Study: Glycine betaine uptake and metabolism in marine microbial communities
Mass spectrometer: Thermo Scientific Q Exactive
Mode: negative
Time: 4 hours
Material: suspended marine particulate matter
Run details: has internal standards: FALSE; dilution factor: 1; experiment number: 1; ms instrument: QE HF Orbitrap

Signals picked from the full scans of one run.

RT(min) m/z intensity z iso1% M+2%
7.84 375.605 4.0e6 - - -
7.84 373.607 2.7e6 - - -
7.84 377.603 2.6e6 - - -
7.84 294.689 1.7e6 - - -
7.84 296.687 1.3e6 - - -
7.84 379.601 7.1e5 - - -
7.85 60.008 3.8e6 1 3 -
7.87 375.605 2.9e6 - - -
7.87 377.603 2.0e6 - - -
7.87 107.035 2.0e6 - - -
7.87 373.607 1.9e6 - - -
7.87 109.040 1.3e6 - - -
7.87 83.024 1.1e6 - - -
7.87 132.056 1.1e6 - - -
7.87 91.029 7.0e5 - - -
7.87 296.687 6.7e5 - - -
7.88 60.988 3.3e6 - - -
7.88 61.001 1.3e6 - - -
7.88 60.983 1.3e6 - - -
7.93 182.824 7.0e5 - - -
7.94 60.008 4.2e6 1 2 -
7.94 75.008 1.3e6 - - -
7.94 60.983 1.2e6 - - -
7.95 60.988 5.0e6 - - -
7.95 106.040 2.9e6 - - -
7.95 60.995 2.4e6 - - -
7.95 60.984 1.0e6 - - -
7.95 107.035 9.1e5 - - -
7.97 60.988 4.0e6 - - -
7.97 60.989 2.3e6 - - -
7.98 60.988 4.8e6 - - -
7.98 60.983 1.5e6 - - -
7.98 61.001 1.4e6 - - -
7.99 61.001 1.3e6 - - -
8.00 60.989 3.8e6 - - -
8.00 60.995 2.9e6 - - -
8.00 106.040 2.7e6 - - -
8.00 60.983 1.4e6 - - -
8.00 83.024 9.4e5 - - -
8.01 60.008 4.4e6 - - -
